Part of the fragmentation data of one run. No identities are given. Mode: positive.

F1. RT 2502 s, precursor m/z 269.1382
'54.9570': 33
'55.9720': 12
'57.0130': 33
'58.0150': 7
'66.9340': 4
'71.0410': 27
'74.0901': 3
'81.0740': 4
'82.9321': 6
'96.1090': 3
'99.0110': 100
'100.0291': 54
'102.1400': 4
'120.9451': 4
'121.9590': 4
'123.0740': 5
'133.0240': 5
'158.0330': 31
'181.9480': 4
'188.0630': 4
'196.0320': 4
'198.0980': 3
'199.1371': 5
'214.1570': 5
'225.1900': 3
'228.0100': 7
'234.8221': 5
'235.2320': 6
'243.0050': 4
'252.1461': 7

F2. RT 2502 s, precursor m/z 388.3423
'56.9561': 11
'71.0970': 14
'73.0090': 10
'73.9801': 3
'90.9780': 5
'101.0360': 21
'101.9350': 6
'110.9420': 61
'129.0361': 100
'146.9821': 50
'151.0900': 6
'184.1110': 3
'224.9710': 4
'226.0390': 7
'227.0300': 6
'228.0370': 8
'240.1030': 3
'241.0540': 4
'282.1001': 4
'285.0480': 4
'355.0450': 12
'371.2711': 5

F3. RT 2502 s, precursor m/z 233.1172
'57.0000': 100
'58.9670': 41
'68.9920': 40
'80.9790': 34
'83.0960': 17
'87.0380': 16
'93.1110': 24
'95.0630': 49
'97.0591': 14
'100.0130': 9
'101.0510': 11
'104.9860': 36
'107.0620': 42
'109.0360': 27
'121.0930': 45
'131.1041': 11
'133.1070': 10
'135.1410': 16
'144.9730': 22
'147.0111': 14
'148.9911': 47
'158.9510': 9
'161.0020': 14
'163.0191': 51
'172.1270': 10
'173.0460': 25
'175.0420': 24
'177.0410': 89
'177.9251': 31
'186.9140': 20
'191.1141': 39
'200.9200': 14
'205.2520': 44
'215.2040': 37
'217.2250': 35
'218.9951': 14

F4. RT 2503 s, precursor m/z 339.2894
'54.9280': 44
'57.0180': 94
'57.9751': 14
'66.9950': 24
'69.0240': 98
'69.9800': 19
'71.0650': 55
'72.0000': 16
'83.0770': 95
'83.9500': 32
'84.9440': 37
'93.0480': 16
'95.0940': 77
'97.1250': 100
'98.0820': 30
'100.0060': 17
'107.0870': 21
'109.0300': 38
'111.0300': 53
'112.1070': 30
'113.9870': 14
'121.0370': 24
'123.0321': 16
'125.0790': 34
'128.1351': 15
'135.0990': 30
'136.0911': 18
'139.0171': 15
'149.0020': 27
'150.0040': 16
'163.0860': 15
'269.1580': 14
'283.2321': 49
'304.2080': 43
'321.1880': 22
'322.3490': 23

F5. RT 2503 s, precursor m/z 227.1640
'54.9771': 100
'57.0250': 3
'69.0900': 3
'72.9550': 19
'83.0841': 46
'100.0690': 7
'209.0410': 4

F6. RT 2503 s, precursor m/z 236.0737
'44.9260': 3
'55.9990': 12
'56.9811': 34
'58.0141': 13
'58.9000': 4
'74.0480': 4
'76.9900': 14
'95.0520': 42
'102.0860': 14
'104.0930': 15
'105.0530': 14
'107.0940': 4
'123.0090': 3
'128.9580': 3
'133.1060': 5
'134.1460': 4
'135.0470': 7
'140.9680': 44
'159.0920': 3
'171.2091': 3
'176.0960': 5
'179.0731': 17
'180.0540': 34
'190.0761': 4
'191.1761': 3
'193.8690': 4
'200.1840': 3
'218.1171': 5
'219.0240': 100

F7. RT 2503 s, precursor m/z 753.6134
'86.0560': 3
'184.0891': 100
'185.0520': 29
'186.1150': 16
'570.5800': 6

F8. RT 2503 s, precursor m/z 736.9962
'101.9740': 10
'356.8960': 13
'384.7530': 29
'385.8860': 8
'398.8791': 10
'399.8071': 13
'401.0471': 17
'426.9540': 29
'430.8090': 8
'442.8960': 10
'464.9720': 10
'468.7581': 40
'470.9640': 8
'471.7470': 12
'472.7410': 10
'473.4030': 10
'485.9570': 13
'510.7791': 50
'511.3540': 20
'514.9150': 9
'517.8481': 19
'523.0820': 11
'525.9760': 11
'537.7870': 13
'539.1270': 8
'542.7480': 14
'544.3680': 8
'566.9850': 8
'617.2760': 8
'619.1590': 10
'619.9810': 25
'630.8640': 8
'658.9761': 100
'665.7761': 14
'718.8521': 24
'719.2200': 15

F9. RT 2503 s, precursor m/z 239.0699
'54.9690': 6
'56.9691': 31
'58.9640': 7
'66.9861': 4
'68.9290': 7
'70.9640': 4
'73.0160': 35
'81.0451': 10
'83.0060': 8
'88.9901': 33
'90.9850': 51
'95.0691': 15
'97.1271': 7
'105.0561': 22
'106.9930': 5
'109.0110': 13
'119.0381': 12
'121.0181': 5
'123.1010': 17
'124.8920': 4
'133.0031': 8
'135.1790': 4
'136.8340': 3
'137.1440': 7
'149.0170': 8
'151.0431': 6
'155.0391': 5
'161.0851': 7
'163.0480': 7
'165.0260': 7
'178.9800': 9
'183.2241': 5
'193.1380': 8
'211.1111': 5
'221.0571': 100
'226.7991': 4

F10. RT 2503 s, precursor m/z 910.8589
'82.9651': 4
'102.0361': 5
'111.0020': 5
'119.0210': 6
'131.0441': 4
'144.0510': 3
'147.1611': 4
'170.9950': 3
'258.7330': 4
'264.2780': 100
'269.1610': 5
'339.3231': 6
'340.2450': 4
'341.2970': 7
'444.1840': 4
'485.0240': 4
'526.1851': 5
'545.3441': 4
'565.4561': 7
'578.6660': 5
'589.6531': 8
'599.4200': 8
'611.4421': 4
'612.6501': 35
'612.9710': 5
'613.3920': 5
'620.3410': 4
'625.2500': 5
'627.8290': 4
'630.5760': 4
'637.4930': 3
'641.5790': 4
'644.2720': 4
'665.8650': 5
'750.6140': 4
'892.5830': 5

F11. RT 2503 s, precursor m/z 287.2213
'55.0210': 32
'56.9680': 38
'62.9831': 18
'69.0550': 63
'70.0840': 13
'71.0100': 26
'73.0300': 14
'80.9811': 29
'83.0610': 15
'93.1170': 18
'95.0760': 19
'99.0940': 100
'106.9741': 17
'109.0780': 17
'111.0610': 45
'119.1250': 20
'121.1010': 28
'124.8710': 21
'133.0990': 39
'134.9430': 28
'147.1081': 21
'161.1781': 23
'162.0780': 14
'162.8260': 17
'163.2010': 15
'171.0861': 14
'175.1570': 41
'189.1981': 14
'203.2461': 17
'213.1690': 23
'217.1300': 14
'227.1390': 24
'231.0610': 22
'245.1190': 14
'269.0770': 61
'270.9600': 28

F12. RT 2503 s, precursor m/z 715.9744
'358.8690': 30
'373.7061': 10
'385.7260': 21
'386.7630': 78
'400.7401': 14
'401.7460': 34
'402.7931': 23
'428.7770': 100
'442.9720': 12
'443.8290': 28
'468.9030': 20
'469.8470': 17
'470.8110': 73
'483.8550': 8
'484.8840': 18
'485.8680': 53
'495.6870': 11
'497.9670': 13
'509.9130': 9
'510.7370': 9
'511.9960': 14
'512.8550': 87
'513.4061': 12
'516.7800': 52
'518.1171': 10
'523.7130': 27
'524.1541': 15
'538.9360': 16
'539.7820': 9
'544.9860': 56
'552.0350': 10
'565.9260': 22
'566.8950': 17
'580.9290': 74
'593.9070': 28
'607.9930': 64

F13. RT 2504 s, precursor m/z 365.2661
'58.9571': 39
'69.0410': 76
'80.9600': 70
'88.0041': 100
'97.0970': 36
'99.0110': 21
'100.8891': 27
'102.0860': 30
'111.0571': 57
'122.1450': 23
'123.1490': 59
'137.0280': 33
'141.0981': 27
'148.9470': 22
'150.9210': 24
'152.9540': 20
'159.0080': 58
'175.1331': 30
'177.0240': 42
'178.9480': 21
'193.0970': 46
'197.2100': 28
'202.2050': 68
'202.9560': 23
'209.9740': 30
'247.0410': 22
'280.3091': 21
'281.2300': 53
'283.2270': 24
'287.0310': 32
'305.2540': 75
'307.1901': 51
'310.7711': 34
'318.9980': 24
'320.3340': 23
'346.7350': 32

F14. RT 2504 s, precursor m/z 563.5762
'66.9620': 18
'68.9951': 53
'71.0670': 87
'81.0601': 78
'83.0331': 65
'85.0570': 43
'95.0960': 100
'97.0540': 93
'107.0151': 21
'109.0960': 56
'111.0320': 46
'121.0561': 59
'123.0620': 44
'125.0670': 17
'135.0640': 66
'139.0590': 25
'149.1180': 34
'151.1430': 15
'153.0640': 43
'167.0841': 17
'177.1621': 16
'191.2271': 15
'205.1571': 15
'219.1520': 29
'237.1580': 67
'251.0560': 16
'255.2940': 18
'265.1930': 22
'327.2851': 15
'386.1871': 15
'425.3560': 17
'479.8600': 17
'493.9130': 55
'521.4171': 17
'521.9230': 37
'535.9670': 24

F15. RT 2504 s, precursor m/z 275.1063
'56.9690': 14
'59.0010': 6
'69.0000': 6
'70.9440': 9
'80.9521': 4
'85.0500': 3
'88.8730': 7
'93.0191': 10
'95.0620': 20
'97.0370': 4
'105.0130': 100
'107.0110': 10
'109.0650': 11
'110.9140': 10
'120.9430': 12
'122.9921': 24
'133.0510': 10
'137.0301': 13
'142.8991': 4
'146.9440': 7
'148.9541': 18
'158.9440': 3
'161.1430': 6
'163.0170': 15
'164.9780': 12
'172.8710': 5
'175.1190': 14
'177.0870': 7
'179.0950': 6
'187.0610': 4
'197.0181': 48
'201.1231': 14
'214.9980': 7
'216.8240': 5
'257.0840': 17
'260.9780': 5

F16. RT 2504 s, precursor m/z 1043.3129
'107.8800': 11
'227.0431': 8
'356.7231': 24
'384.7130': 31
'400.0450': 12
'400.7560': 17
'425.7120': 21
'426.6971': 39
'427.0780': 16
'440.9080': 15
'441.8651': 7
'442.8841': 8
'468.8640': 62
'503.3420': 8
'503.8010': 7
'509.9180': 7
'510.9240': 75
'511.9620': 10
'524.9330': 12
'525.7971': 30
'550.8550': 9
'551.6830': 8
'552.9580': 100
'557.8280': 7
'558.2010': 14
'560.8060': 17
'578.4080': 8
'579.2580': 10
'583.8101': 13
'584.9530': 25
'622.7270': 9
'638.4130': 7
'655.6530': 10
'673.9531': 9
'760.8990': 8
'780.6070': 6

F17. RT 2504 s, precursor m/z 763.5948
'71.0350': 3
'86.0170': 8
'88.0970': 7
'101.9321': 6
'103.9671': 3
'183.9751': 100
'185.0150': 50
'185.9361': 25
'286.2220': 9
'423.8770': 3
'477.0341': 4
'515.4080': 3
'528.9520': 8
'542.8860': 3
'617.7400': 4
'620.8190': 6
'622.9370': 4
'678.5560': 4
'694.6841': 4
'695.8180': 3
'703.7920': 4
'709.5140': 4
'746.3470': 7

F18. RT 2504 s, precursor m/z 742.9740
'184.0941': 6
'355.6600': 6
'369.3631': 4
'384.0990': 6
'398.6841': 4
'399.0750': 5
'399.8990': 8
'410.8050': 8
'411.7790': 34
'425.7491': 10
'426.7800': 35
'441.7581': 10
'453.7090': 42
'467.8560': 12
'468.3530': 4
'468.7970': 22
'469.2810': 4
'482.9350': 10
'494.8121': 11
'495.7910': 36
'496.2960': 9
'509.8930': 17
'510.9310': 71
'511.9120': 4
'513.7100': 6
'525.1091': 13
'536.6960': 4
'537.8781': 100
'570.1421': 4
'577.7101': 16
'578.1080': 5
'618.7371': 7
'619.1581': 4
'619.8930': 77
'700.8680': 9
'725.3090': 4

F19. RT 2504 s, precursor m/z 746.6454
'74.0731': 52
'86.0911': 5
'184.0721': 100
'185.1020': 3
'185.9200': 3
'415.8980': 3
'457.7860': 3
'499.0781': 3
'499.7890': 5
'541.9301': 5
'581.6430': 3
'605.5411': 8
'622.4130': 4
'622.8101': 3
'623.5601': 4
'623.9470': 5

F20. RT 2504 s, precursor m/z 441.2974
'80.9530': 4
'94.9680': 3
'99.0010': 100
'159.0670': 8
'181.0441': 5
'352.1141': 28
'381.1960': 4

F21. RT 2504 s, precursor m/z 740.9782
'183.9970': 56
'185.0780': 27
'299.0731': 19
'336.1780': 15
'359.0640': 9
'381.7491': 25
'397.0730': 12
'408.7241': 8
'409.9980': 23
'423.8720': 19
'452.0570': 18
'466.4840': 12
'466.8911': 18
'467.2950': 7
'480.7150': 26
'493.7600': 53
'494.3170': 11
'495.3690': 36
'507.8900': 10
'508.9800': 20
'519.6340': 8
'522.9030': 10
'523.2510': 18
'535.3860': 21
'535.8730': 100
'545.0370': 11
'556.3430': 8
'558.7550': 10
'561.9581': 8
'562.7390': 9
'601.4000': 8
'616.9301': 9
'617.4800': 18
'617.8960': 61
'698.7830': 14
'701.2690': 8

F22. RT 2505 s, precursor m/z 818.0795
'104.0861': 11
'184.0780': 78
'184.9750': 18
'224.9130': 9
'355.1400': 18
'356.7040': 20
'357.0680': 17
'372.8920': 13
'382.7691': 12
'384.3120': 15
'384.9470': 18
'398.7080': 14
'399.6520': 21
'412.7530': 10
'426.7691': 28
'441.9131': 16
'442.7691': 16
'468.8551': 33
'484.8900': 28
'495.5060': 13
'495.9891': 21
'498.9940': 18
'499.8590': 29
'509.9731': 12
'511.0661': 47
'521.8860': 21
'525.8231': 21
'526.7111': 11
'527.0860': 35
'538.1110': 19
'552.9321': 100
'553.8860': 9
'584.6620': 11
'585.0130': 34
'670.9011': 9
'757.9680': 52

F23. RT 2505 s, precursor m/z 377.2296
'59.9040': 10
'69.8991': 5
'80.9021': 4
'94.9741': 7
'102.0780': 59
'112.9870': 3
'121.0390': 4
'123.0351': 10
'130.8710': 3
'134.9720': 5
'179.1320': 10
'182.1861': 6
'185.1201': 6
'195.2000': 4
'198.8241': 4
'222.9041': 3
'237.1350': 3
'243.0740': 8
'317.2370': 6
'325.7080': 4
'335.1210': 24
'336.2101': 100
'342.9891': 4
'347.3181': 6
'350.2400': 3

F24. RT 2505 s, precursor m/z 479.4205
'71.0970': 4
'88.0260': 20
'95.0940': 4
'97.1140': 4
'111.0510': 4
'123.0000': 6
'142.0280': 100
'149.0701': 9
'150.0041': 6
'166.9250': 10
'169.1760': 5
'202.1670': 8
'221.1401': 4
'223.2240': 6
'224.0311': 6
'224.9151': 11
'226.0820': 8
'227.0370': 13
'227.9550': 8
'238.9460': 11
'240.2841': 12
'241.0730': 10
'284.2660': 5
'285.1950': 4
'297.0890': 10
'298.0860': 13
'300.0271': 10
'300.9210': 9
'302.0500': 13
'335.0790': 5
'356.2480': 6
'359.2500': 5
'370.0211': 7
'371.1010': 6
'371.9740': 7
'372.2881': 11

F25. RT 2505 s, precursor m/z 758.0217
'86.0860': 7
'149.0980': 6
'167.0791': 8
'184.1080': 100
'221.1910': 6
'239.0961': 10
'281.0461': 7
'299.1180': 39
'355.0221': 14
'356.7621': 15
'357.2250': 4
'359.0160': 13
'383.8391': 5
'384.7810': 34
'396.8791': 6
'398.8380': 5
'399.4920': 10
'399.9030': 8
'400.9950': 8
'414.6620': 5
'415.1430': 6
'426.7890': 23
'429.0320': 11
'441.7350': 12
'468.8600': 28
'483.9140': 9
'484.7820': 7
'495.8780': 9
'503.0240': 6
'510.8300': 25
'525.8080': 13
'526.2111': 9
'526.8831': 5
'537.8850': 5
'552.9661': 33
'585.0920': 15

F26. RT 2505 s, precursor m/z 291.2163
'56.9990': 82
'58.9490': 46
'73.9640': 6
'81.0731': 15
'82.9240': 9
'85.0440': 9
'89.0551': 14
'95.0441': 17
'98.9350': 12
'105.0390': 24
'107.1090': 6
'108.9360': 8
'113.0431': 10
'118.9340': 6
'121.1060': 100
'123.1290': 29
'147.1351': 10
'150.9680': 11
'157.0380': 9
'163.1750': 9
'165.2071': 7
'167.0441': 6
'189.0780': 11
'197.0450': 60
'202.9750': 8
'213.1201': 13
'215.1800': 10
'217.2131': 8
'220.8091': 6
'231.1091': 16
'235.1240': 12
'245.1581': 11
'248.9461': 10
'255.1200': 9
'273.2151': 30
'276.0481': 7

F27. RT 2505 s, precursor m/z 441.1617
'99.0191': 100
'159.0020': 8
'181.1670': 6
'352.0740': 39
'356.6520': 18
'357.2621': 4
'381.2300': 12
'385.0011': 3
'385.4670': 5

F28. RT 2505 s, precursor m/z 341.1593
'54.9080': 12
'57.0480': 10
'71.0340': 5
'73.0120': 58
'81.0500': 7
'83.0560': 5
'84.9961': 4
'91.0331': 56
'95.1121': 4
'99.0560': 100
'285.3141': 3
'324.9580': 18

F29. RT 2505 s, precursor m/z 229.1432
'42.9530': 3
'54.9590': 15
'57.0731': 8
'67.0660': 3
'69.0460': 31
'73.0621': 6
'83.0571': 8
'88.0610': 17
'97.0491': 4
'100.0871': 100
'104.9890': 5
'107.9221': 3
'109.0810': 6
'114.0590': 23
'115.0610': 13
'123.0420': 5
'142.1530': 5
'145.0140': 3
'151.0040': 7
'159.0510': 4
'183.1190': 5
'211.0770': 4

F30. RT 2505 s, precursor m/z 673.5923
'81.0620': 65
'95.0931': 37
'106.9611': 37
'109.0640': 65
'121.0260': 30
'136.9951': 21
'149.1790': 22
'165.0571': 20
'175.0381': 24
'179.1490': 24
'183.9591': 23
'203.0020': 21
'205.1361': 23
'219.2770': 23
'287.1301': 36
'301.2640': 23
'325.3540': 32
'367.3050': 34
'369.2720': 87
'369.6731': 24
'385.3010': 47
'397.1731': 43
'397.6971': 34
'410.8690': 24
'423.8090': 63
'451.1471': 41
'465.6711': 35
'466.0060': 34
'479.8640': 21
'507.9640': 100
'523.0500': 32
'549.5110': 36
'549.9060': 51
'561.5080': 35
'620.0580': 21
'631.9431': 23

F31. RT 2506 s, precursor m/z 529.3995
'86.0571': 7
'102.0860': 28
'103.0991': 7
'104.0360': 61
'184.0760': 100
'258.1280': 4
'511.4610': 21

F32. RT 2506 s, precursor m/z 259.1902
'54.9720': 37
'58.9511': 17
'67.0500': 15
'69.0831': 31
'81.0400': 22
'82.9800': 41
'91.0870': 15
'95.0400': 50
'101.0291': 31
'105.0450': 36
'111.0701': 61
'112.9441': 14
'115.0660': 14
'119.0711': 26
'121.0960': 22
'123.0740': 100
'128.9591': 50
'133.0901': 72
'135.0470': 38
'147.0341': 69
'159.1371': 16
'161.0751': 47
'171.1640': 14
'173.0580': 33
'174.9981': 65
'177.1301': 16
'185.0850': 41
'189.1481': 36
'199.1141': 26
'203.1750': 47
'212.9670': 17
'215.7481': 12
'217.0890': 39
'240.8910': 13
'241.2250': 25
'241.9421': 24

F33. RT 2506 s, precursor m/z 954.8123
'85.0061': 9
'100.0700': 10
'102.1171': 100
'578.5860': 4
'601.7261': 4

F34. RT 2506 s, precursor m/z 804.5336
'86.0451': 15
'123.0950': 3
'132.0721': 4
'146.9921': 21
'184.1160': 25
'185.0790': 4
'313.3011': 5
'489.2560': 5
'495.2561': 8
'551.2971': 10
'599.4631': 6
'607.4991': 10
'621.5081': 100
'621.9940': 7
'622.3340': 3
'624.6100': 3
'745.5110': 36
'768.6680': 4

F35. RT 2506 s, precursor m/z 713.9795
'353.6821': 17
'354.8330': 11
'356.0960': 10
'359.1320': 13
'381.8820': 23
'382.3271': 11
'396.0041': 11
'396.7581': 13
'397.6801': 27
'414.3701': 10
'423.8220': 32
'424.2130': 15
'424.9430': 10
'438.9091': 45
'439.4080': 13
'441.0630': 9
'465.7561': 49
'466.2450': 12
'472.6730': 9
'477.2940': 12
'480.7810': 34
'481.2290': 14
'492.5550': 22
'507.0431': 9
'507.8670': 100
'508.5760': 12
'511.8350': 35
'512.2660': 9
'512.9501': 9
'538.6730': 10
'539.9160': 50
'561.0081': 16
'576.0811': 44
'576.4680': 12
'588.8710': 20
'603.0360': 58

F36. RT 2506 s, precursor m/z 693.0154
'82.9750': 7
'83.9440': 5
'121.0980': 5
'147.0820': 17
'148.0260': 5
'161.0720': 17
'216.8830': 5
'233.2871': 6
'287.1150': 8
'353.6710': 5
'354.7580': 6
'369.3920': 88
'369.9120': 5
'370.4260': 100
'371.1681': 5
'382.0571': 5
'396.8060': 10
'423.7410': 11
'425.0581': 5
'465.8130': 12
'466.1900': 8
'466.8240': 10
'467.2560': 5
'470.7201': 5
'480.5451': 8
'481.0211': 8
'481.9911': 5
'507.8000': 11
'508.1950': 10
'522.6230': 18
'523.0570': 11
'550.0480': 52
'554.8660': 5
'581.9811': 10
'582.3520': 13
'632.2080': 10

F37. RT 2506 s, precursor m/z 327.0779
'56.9281': 11
'61.9020': 3
'70.9810': 5
'72.9760': 8
'85.0691': 4
'91.0530': 6
'95.0240': 3
'98.9220': 26
'153.1120': 4
'154.0550': 6
'215.0211': 3
'221.0201': 77
'225.1120': 32
'227.0540': 5
'234.0511': 5
'239.0360': 100
'251.0200': 4
'292.0490': 3
'293.0840': 4

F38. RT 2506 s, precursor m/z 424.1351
'56.9490': 4
'89.0080': 10
'99.1000': 100
'110.9671': 5
'202.0740': 3
'352.0180': 7
'354.0240': 13
'381.9490': 6

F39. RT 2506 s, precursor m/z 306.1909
'55.0180': 9
'71.0190': 4
'72.9850': 11
'83.0510': 3
'88.0960': 30
'95.1100': 4
'99.0640': 100
'110.1441': 4
'110.9771': 3
'112.9941': 7
'123.0870': 3
'217.1410': 4
'246.1130': 12
'264.0081': 5

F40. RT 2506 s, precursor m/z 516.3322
'73.9060': 5
'85.0310': 12
'88.1160': 5
'102.0960': 100
'119.0780': 37
'127.1261': 7
'135.1600': 4
'155.1360': 5
'327.2400': 16
'355.1720': 16
'404.2941': 5
'460.3740': 4
'496.4171': 5

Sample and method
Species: Homo sapiens
Mass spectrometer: Orbitrap Eclipse
Sample: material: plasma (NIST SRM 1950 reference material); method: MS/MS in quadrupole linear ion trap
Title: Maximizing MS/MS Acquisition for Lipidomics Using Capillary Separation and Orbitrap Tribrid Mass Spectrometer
